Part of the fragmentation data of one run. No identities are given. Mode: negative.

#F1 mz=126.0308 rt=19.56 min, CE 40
m/z | abundance
126.0307 | 100
55.0299 | 17

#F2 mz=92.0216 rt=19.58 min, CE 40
m/z | abundance
75.9901 | 100
74.9907 | 23
92.0205 | 17
75.9942 | 15
60.9666 | 7
59.9670 | 7
75.9624 | 2

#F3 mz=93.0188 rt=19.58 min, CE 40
m/z | abundance
74.9907 | 100
76.9876 | 64
73.0115 | 37
65.0395 | 27

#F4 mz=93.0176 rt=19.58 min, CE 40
m/z | abundance
74.9908 | 100
76.9875 | 56
73.0115 | 46
65.0397 | 25

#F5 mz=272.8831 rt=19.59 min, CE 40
m/z | abundance
116.9284 | 100
272.8837 | 27
61.9883 | 13
99.9256 | 3
254.8748 | 3
78.9587 | 3
176.8896 | 2
236.8624 | 2
251.2561 | 2
144.8130 | 1

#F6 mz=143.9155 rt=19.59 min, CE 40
m/z | abundance
99.9257 | 100
143.9151 | 11
73.0010 | 3
117.8531 | 3

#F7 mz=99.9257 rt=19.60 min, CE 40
m/z | abundance
99.9257 | 100
58.0295 | 12
88.8980 | 2

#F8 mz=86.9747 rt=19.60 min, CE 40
m/z | abundance
78.9590 | 100
85.2341 | 2

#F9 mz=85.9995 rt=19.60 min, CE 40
m/z | abundance
85.9996 | 100
78.9588 | 3

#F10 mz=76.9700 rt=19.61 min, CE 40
m/z | abundance
76.9699 | 100
59.9851 | 4
59.9671 | 2
61.9641 | 1
70.9044 | 1

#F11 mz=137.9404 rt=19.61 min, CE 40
m/z | abundance
108.0216 | 100
111.9374 | 25
137.9406 | 12
92.0263 | 3
91.0186 | 3
80.0267 | 2

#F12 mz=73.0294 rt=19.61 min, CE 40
m/z | abundance
73.0294 | 100
71.0136 | 1

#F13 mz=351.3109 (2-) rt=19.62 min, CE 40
m/z | abundance
342.3058 | 100
78.9591 | 67
116.9282 | 47
62.9640 | 39
174.9564 | 17
654.5824 | 14
156.9460 | 13
664.3458 | 13
271.0603 | 13
426.0673 | 12

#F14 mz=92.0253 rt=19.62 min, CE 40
m/z | abundance
75.9901 | 100
74.9907 | 28
75.9942 | 15
59.9670 | 8
60.9666 | 7
65.0142 | 5
76.9872 | 3
51.8986 | 2

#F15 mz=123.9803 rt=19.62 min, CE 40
m/z | abundance
62.9640 | 100
80.9745 | 70
61.9882 | 33
78.9588 | 31
123.9801 | 15

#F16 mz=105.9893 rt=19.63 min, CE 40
m/z | abundance
78.9590 | 100
59.9963 | 83
105.9890 | 11
65.0142 | 7
64.0190 | 7
84.9615 | 3

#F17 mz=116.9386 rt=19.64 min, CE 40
m/z | abundance
99.9257 | 100

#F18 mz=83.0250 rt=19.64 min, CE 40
m/z | abundance
83.0249 | 100
55.0185 | 14

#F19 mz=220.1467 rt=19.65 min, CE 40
m/z | abundance
220.1471 | 100
205.1233 | 27
116.9283 | 13
148.0531 | 5
205.8640 | 3
187.8541 | 3
202.8510 | 3
134.0694 | 2
117.9283 | 2
118.9267 | 2

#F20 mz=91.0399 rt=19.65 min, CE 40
m/z | abundance
74.9906 | 100
59.9671 | 5

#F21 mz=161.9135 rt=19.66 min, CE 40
m/z | abundance
115.9205 | 100
161.9136 | 16
61.9881 | 2
99.9254 | 1

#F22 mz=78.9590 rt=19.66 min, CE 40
m/z | abundance
78.9589 | 100
78.9189 | 3

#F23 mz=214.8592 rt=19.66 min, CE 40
m/z | abundance
197.8565 | 100
214.8594 | 67
116.9284 | 40
114.9339 | 37
99.9258 | 3
97.9310 | 2
78.9587 | 2
83.1009 | 2
142.0186 | 2

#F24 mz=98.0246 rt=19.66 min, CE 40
m/z | abundance
98.0246 | 100
70.0296 | 5
81.8923 | 2

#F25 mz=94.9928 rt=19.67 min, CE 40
m/z | abundance
76.9699 | 100
94.9914 | 4
78.9590 | 2

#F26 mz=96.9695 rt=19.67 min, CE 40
m/z | abundance
78.9590 | 100
96.9696 | 18

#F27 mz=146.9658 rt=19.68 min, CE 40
m/z | abundance
61.9881 | 100
129.0193 | 6
85.0289 | 5

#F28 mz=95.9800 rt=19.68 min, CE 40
m/z | abundance
77.9695 | 100
95.9800 | 38
78.9589 | 19
68.0138 | 2
76.9700 | 1

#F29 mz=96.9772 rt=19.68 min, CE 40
m/z | abundance
78.9590 | 100
96.9772 | 5

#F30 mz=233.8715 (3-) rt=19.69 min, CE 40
m/z | abundance
78.9589 | 100
62.9640 | 19
302.3233 | 11
232.1087 | 7
295.3148 | 6
311.3282 | 5
227.8669 | 4
304.3164 | 4
206.4132 | 4
93.0050 | 3

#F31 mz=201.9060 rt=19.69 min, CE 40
m/z | abundance
116.9284 | 100
99.9258 | 6
155.8873 | 2
61.9879 | 2
100.9255 | 1
105.8878 | 1

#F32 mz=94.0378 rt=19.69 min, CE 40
m/z | abundance
94.0377 | 100
76.9700 | 47
66.0347 | 7
75.9901 | 5
74.0109 | 1

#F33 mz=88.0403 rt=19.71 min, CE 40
m/z | abundance
88.0404 | 100
61.9599 | 5
79.0231 | 4

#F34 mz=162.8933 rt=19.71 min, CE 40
m/z | abundance
162.8933 | 100
116.9207 | 90
61.9882 | 8
145.8907 | 7
115.9203 | 3
89.0428 | 2
148.0526 | 2
135.0450 | 1
135.9446 | 1
91.0187 | 1

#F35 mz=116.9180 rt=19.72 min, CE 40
m/z | abundance
99.9257 | 100

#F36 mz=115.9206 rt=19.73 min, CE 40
m/z | abundance
99.9257 | 100
115.9205 | 35
72.0536 | 1
88.0766 | 1

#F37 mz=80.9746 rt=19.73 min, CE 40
m/z | abundance
80.9745 | 100
78.9590 | 99
62.9640 | 7

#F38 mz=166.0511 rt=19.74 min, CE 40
m/z | abundance
166.0539 | 100
79.9572 | 53
68.9956 | 13
150.0090 | 4
80.9650 | 3
136.0530 | 2
121.0293 | 1
122.0330 | 1

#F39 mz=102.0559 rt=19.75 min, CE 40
m/z | abundance
102.0557 | 100
73.0295 | 29
61.9881 | 15
99.0018 | 6

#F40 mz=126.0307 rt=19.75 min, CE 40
m/z | abundance
126.0305 | 100
55.0299 | 16
69.0679 | 10

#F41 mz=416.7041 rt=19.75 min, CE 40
m/z | abundance
216.8537 | 100
199.8509 | 54
116.9282 | 40
62.8941 | 4
275.1249 | 3
134.9688 | 3
69.9420 | 3

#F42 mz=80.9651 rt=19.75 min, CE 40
m/z | abundance
78.9589 | 100
80.9652 | 58
62.9640 | 7

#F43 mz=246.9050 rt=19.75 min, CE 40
m/z | abundance
246.9050 | 100
78.9587 | 5
241.2589 | 3
115.0121 | 3
200.9035 | 3
70.9894 | 2

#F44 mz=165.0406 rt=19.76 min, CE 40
m/z | abundance
149.0094 | 100
165.0408 | 20
121.0294 | 19
79.9573 | 11
74.9906 | 8
91.0221 | 4
147.8924 | 3
93.0012 | 3
93.0342 | 2
150.0318 | 2

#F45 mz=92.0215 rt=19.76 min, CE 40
m/z | abundance
75.9901 | 100
74.9906 | 31
75.9942 | 20
92.0214 | 13
60.9667 | 10
59.9671 | 5
65.0142 | 3

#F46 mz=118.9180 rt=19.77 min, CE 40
m/z | abundance
118.9181 | 100
102.9232 | 5
101.9239 | 3
86.9284 | 1

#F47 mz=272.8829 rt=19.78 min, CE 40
m/z | abundance
116.9284 | 100
272.8827 | 18
61.9881 | 13
99.9256 | 4

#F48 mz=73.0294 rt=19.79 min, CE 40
m/z | abundance
73.0294 | 100
71.0136 | 1

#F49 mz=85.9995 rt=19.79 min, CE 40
m/z | abundance
85.9995 | 100
53.4046 | 3
56.3261 | 2
64.8125 | 2
51.3538 | 2

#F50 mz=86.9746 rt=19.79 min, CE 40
m/z | abundance
78.9590 | 100
83.9522 | 3
58.9219 | 2

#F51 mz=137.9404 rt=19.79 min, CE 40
m/z | abundance
108.0215 | 100
111.9373 | 33
137.9406 | 15
91.0184 | 3
92.0264 | 2
115.9206 | 2
80.0265 | 2
55.9646 | 1

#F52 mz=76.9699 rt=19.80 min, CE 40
m/z | abundance
76.9699 | 100
59.9849 | 3
59.9671 | 2
61.9639 | 1
51.9422 | 1

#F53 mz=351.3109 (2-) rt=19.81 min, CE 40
m/z | abundance
342.3062 | 100
78.9589 | 69
62.9640 | 44
116.9283 | 17
230.5350 | 17
304.2897 | 9
102.7928 | 9
699.6764 | 8
342.8054 | 8
290.1330 | 8

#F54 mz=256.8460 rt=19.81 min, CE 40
m/z | abundance
116.9284 | 100
78.9588 | 5
99.9257 | 4
156.8944 | 2
239.8177 | 2
231.9149 | 2
196.8943 | 2
208.8507 | 1

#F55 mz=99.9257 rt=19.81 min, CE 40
m/z | abundance
99.9256 | 100
58.0296 | 12

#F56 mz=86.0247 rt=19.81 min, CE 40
m/z | abundance
86.0246 | 100
58.0298 | 34
75.9125 | 30

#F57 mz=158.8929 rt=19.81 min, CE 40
m/z | abundance
158.8928 | 100
115.0763 | 6
113.9260 | 6
141.8898 | 6
97.0658 | 5
78.9586 | 4
59.0136 | 3
73.0294 | 3
87.0446 | 3
113.0970 | 2

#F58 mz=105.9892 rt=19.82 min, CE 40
m/z | abundance
78.9589 | 100
59.9963 | 94
105.9889 | 11
65.0142 | 7

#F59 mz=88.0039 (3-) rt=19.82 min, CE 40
m/z | abundance
230.9037 | 100
230.9251 | 93
252.0280 | 72
137.6748 | 69
78.9591 | 68
91.1498 | 65
92.5867 | 63
187.2868 | 62
113.8390 | 62
137.6863 | 60

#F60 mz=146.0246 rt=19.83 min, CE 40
m/z | abundance
146.0246 | 100
61.9882 | 23
102.0561 | 15
128.0359 | 7
74.0795 | 3

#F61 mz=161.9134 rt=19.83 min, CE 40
m/z | abundance
115.9206 | 100
161.9136 | 18
61.9882 | 2
99.9258 | 1

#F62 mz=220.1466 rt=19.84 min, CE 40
m/z | abundance
220.1466 | 100
205.1230 | 28
116.9283 | 14
148.0529 | 6
205.8641 | 4
187.8539 | 3
202.8494 | 2
118.9179 | 2
133.0658 | 2
117.9283 | 2

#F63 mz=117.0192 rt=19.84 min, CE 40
m/z | abundance
99.9257 | 100

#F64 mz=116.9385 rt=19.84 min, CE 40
m/z | abundance
99.9257 | 100

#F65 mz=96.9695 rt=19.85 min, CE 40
m/z | abundance
78.9589 | 100
96.9696 | 18

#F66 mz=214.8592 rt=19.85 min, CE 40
m/z | abundance
197.8564 | 100
214.8592 | 74
116.9284 | 39
114.9339 | 38
99.9259 | 3
97.9312 | 2
81.9690 | 1

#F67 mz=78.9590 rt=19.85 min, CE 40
m/z | abundance
78.9589 | 100
78.9188 | 4

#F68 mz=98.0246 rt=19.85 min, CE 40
m/z | abundance
98.0247 | 100
70.0297 | 6
51.0316 | 2

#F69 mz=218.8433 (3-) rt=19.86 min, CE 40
m/z | abundance
186.8536 | 100
201.8500 | 47
204.8640 | 44
218.8459 | 39
116.9284 | 17
118.9178 | 15
118.9269 | 11
133.0660 | 9
117.9287 | 7
54.7964 | 6

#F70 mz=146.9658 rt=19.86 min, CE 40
m/z | abundance
61.9882 | 100
85.0291 | 7
119.0496 | 5

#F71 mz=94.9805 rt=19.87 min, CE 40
m/z | abundance
77.9695 | 100
78.9590 | 23
76.9699 | 3
84.1151 | 2

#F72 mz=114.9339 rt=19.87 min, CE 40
m/z | abundance
114.9340 | 100
97.9313 | 22
71.0501 | 6
68.0289 | 1

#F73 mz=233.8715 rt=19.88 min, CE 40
m/z | abundance
78.9590 | 100
62.9640 | 19
227.8678 | 4
132.8269 | 4
118.0829 | 3
54.9931 | 3

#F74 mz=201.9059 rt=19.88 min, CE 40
m/z | abundance
116.9284 | 100
99.9256 | 4
61.9881 | 1
155.8872 | 1
169.8928 | 1

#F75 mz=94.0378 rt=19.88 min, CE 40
m/z | abundance
94.0377 | 100
76.9700 | 57
66.0347 | 5
75.9898 | 3
78.9591 | 2
66.0427 | 2
78.9731 | 1
75.9943 | 1

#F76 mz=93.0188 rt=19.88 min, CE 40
m/z | abundance
74.9907 | 100
76.9876 | 63
73.0114 | 46
65.0394 | 25

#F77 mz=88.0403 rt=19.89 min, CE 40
m/z | abundance
88.0403 | 100
67.9509 | 5
72.9806 | 4

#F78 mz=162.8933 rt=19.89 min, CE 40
m/z | abundance
162.8934 | 100
116.9207 | 92
61.9881 | 7
145.8906 | 7
115.9206 | 3
89.0427 | 2
78.9587 | 1
100.9257 | 1
148.0529 | 1
147.0306 | 1

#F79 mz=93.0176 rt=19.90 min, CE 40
m/z | abundance
74.9907 | 100
76.9876 | 62
73.0114 | 37
65.0394 | 27

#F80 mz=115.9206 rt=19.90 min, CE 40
m/z | abundance
99.9257 | 100
115.9206 | 33

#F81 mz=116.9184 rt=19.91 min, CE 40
m/z | abundance
99.9256 | 100

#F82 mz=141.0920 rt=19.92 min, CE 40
m/z | abundance
141.0919 | 100
123.0096 | 9

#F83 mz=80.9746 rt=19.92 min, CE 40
m/z | abundance
80.9746 | 100
78.9590 | 100
62.9641 | 8

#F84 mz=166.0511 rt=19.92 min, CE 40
m/z | abundance
166.0540 | 100
79.9573 | 52
68.9957 | 10
150.0093 | 5
80.9651 | 3
136.0532 | 2
122.0325 | 1
106.9184 | 1

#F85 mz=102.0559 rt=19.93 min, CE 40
m/z | abundance
102.0557 | 100
73.0294 | 26
61.9880 | 25
84.0452 | 10

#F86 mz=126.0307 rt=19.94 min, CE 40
m/z | abundance
126.0305 | 100
55.0300 | 18
70.0237 | 14

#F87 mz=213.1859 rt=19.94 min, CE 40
m/z | abundance
213.1859 | 100
103.9926 | 5
64.9169 | 4

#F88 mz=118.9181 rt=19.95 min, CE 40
m/z | abundance
118.9182 | 100
102.9232 | 5
101.9240 | 3
86.9284 | 1

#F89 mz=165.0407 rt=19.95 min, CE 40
m/z | abundance
149.0095 | 100
121.0295 | 21
165.0413 | 18
79.9573 | 13
74.9906 | 8
91.0220 | 5
93.0012 | 3
147.8927 | 2
93.0344 | 2
150.0093 | 2

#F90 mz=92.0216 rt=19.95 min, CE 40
m/z | abundance
75.9901 | 100
74.9907 | 31
75.9942 | 16
92.0203 | 14
60.9665 | 6
59.9670 | 6
65.0144 | 6
75.8999 | 2

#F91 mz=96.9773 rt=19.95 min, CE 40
m/z | abundance
78.9590 | 100
96.9773 | 4

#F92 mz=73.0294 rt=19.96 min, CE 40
m/z | abundance
73.0294 | 100
72.9929 | 2

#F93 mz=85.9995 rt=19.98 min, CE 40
m/z | abundance
85.9995 | 100
86.0247 | 7
86.0609 | 5

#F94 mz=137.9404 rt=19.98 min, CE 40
m/z | abundance
108.0216 | 100
111.9374 | 32
137.9404 | 16
91.0187 | 4
80.0265 | 2
92.0267 | 2

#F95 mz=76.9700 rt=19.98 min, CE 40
m/z | abundance
76.9700 | 100
59.9851 | 4
59.9672 | 2
61.9639 | 1
68.0295 | 1

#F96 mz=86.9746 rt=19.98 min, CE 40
m/z | abundance
78.9590 | 100
51.5691 | 6

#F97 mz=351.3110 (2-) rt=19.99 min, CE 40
m/z | abundance
342.3063 | 100
78.9590 | 63
230.5410 | 37
62.9641 | 28
116.9283 | 20
304.2847 | 19
195.8289 | 16
697.8176 | 15
391.4305 | 14
117.1970 | 14

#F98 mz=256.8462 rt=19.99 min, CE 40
m/z | abundance
116.9285 | 100
99.9255 | 4
156.8948 | 3
78.9590 | 3
173.9339 | 2

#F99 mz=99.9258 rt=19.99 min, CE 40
m/z | abundance
99.9257 | 100
58.0297 | 10
97.9191 | 2
69.2303 | 2
71.5678 | 2

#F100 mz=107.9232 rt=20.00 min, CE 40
m/z | abundance
99.9257 | 100
90.9232 | 14
100.9259 | 11
107.9256 | 10
68.0413 | 7
93.8934 | 7

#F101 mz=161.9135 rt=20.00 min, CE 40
m/z | abundance
115.9206 | 100
161.9137 | 17
61.9883 | 2
99.9257 | 1
116.9205 | 1

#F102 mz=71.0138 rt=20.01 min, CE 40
m/z | abundance
71.0138 | 100
50.0478 | 7

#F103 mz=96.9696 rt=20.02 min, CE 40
m/z | abundance
78.9590 | 100
96.9693 | 17

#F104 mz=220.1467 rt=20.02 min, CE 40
m/z | abundance
220.1466 | 100
205.1232 | 29
116.9284 | 12
148.0529 | 7
205.8646 | 5
187.8531 | 3
202.8498 | 3
117.9288 | 2
118.9178 | 2
134.0684 | 1

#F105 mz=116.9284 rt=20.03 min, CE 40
m/z | abundance
100.9258 | 100
102.9233 | 3
99.9262 | 2
74.0245 | 2
104.9366 | 1

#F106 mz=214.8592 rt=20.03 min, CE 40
m/z | abundance
197.8566 | 100
214.8593 | 63
116.9285 | 40
114.9340 | 38
99.9255 | 3
97.9309 | 2
79.9323 | 1
173.1096 | 1
51.0262 | 1

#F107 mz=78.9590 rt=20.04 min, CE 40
m/z | abundance
78.9590 | 100
78.9189 | 4

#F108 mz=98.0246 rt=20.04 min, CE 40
m/z | abundance
98.0247 | 100
70.0298 | 7
89.7898 | 2
73.6497 | 2
57.5249 | 2
58.4615 | 1

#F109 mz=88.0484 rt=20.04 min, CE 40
m/z | abundance
88.0404 | 100
88.0484 | 49
88.0040 | 12

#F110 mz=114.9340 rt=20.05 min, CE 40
m/z | abundance
114.9340 | 100
97.9313 | 24
71.0501 | 6
71.0138 | 2
97.1147 | 1

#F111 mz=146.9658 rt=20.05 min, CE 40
m/z | abundance
61.9882 | 100
122.9042 | 4
129.0182 | 4

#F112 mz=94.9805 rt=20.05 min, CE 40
m/z | abundance
77.9695 | 100
78.9589 | 19
76.9701 | 2
63.7341 | 2
91.5830 | 2
59.1719 | 1

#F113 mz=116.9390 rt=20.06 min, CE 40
m/z | abundance
99.9257 | 100

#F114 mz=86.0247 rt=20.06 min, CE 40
m/z | abundance
85.9995 | 100
86.0246 | 8
86.0609 | 3
86.0329 | 3

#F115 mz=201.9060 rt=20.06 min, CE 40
m/z | abundance
116.9284 | 100
99.9257 | 5
155.8872 | 1
130.0958 | 1

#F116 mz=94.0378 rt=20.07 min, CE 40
m/z | abundance
94.0378 | 100
76.9700 | 52
66.0349 | 11
75.9901 | 3
66.0383 | 2
66.0429 | 2
75.9617 | 2
74.0108 | 1
78.9587 | 1
78.9731 | 1

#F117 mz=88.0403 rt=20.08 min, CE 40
m/z | abundance
88.0403 | 100
70.9214 | 5

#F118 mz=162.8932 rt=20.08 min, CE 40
m/z | abundance
116.9207 | 100
162.8935 | 92
61.9881 | 9
145.8902 | 7
115.9208 | 3
89.0427 | 2
147.0300 | 2
121.0518 | 2
148.0529 | 1
78.9589 | 1

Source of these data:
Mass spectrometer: Thermo Q Exactive HF-X Orbitrap
Study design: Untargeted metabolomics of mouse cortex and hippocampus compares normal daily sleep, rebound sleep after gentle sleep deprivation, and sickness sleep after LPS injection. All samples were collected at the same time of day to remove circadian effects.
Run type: pooled QC
Method: data-dependent MS/MS, negative mode
Run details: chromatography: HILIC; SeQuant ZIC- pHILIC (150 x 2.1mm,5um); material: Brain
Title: Balancing brain metabolic states during sickness and recovery sleep
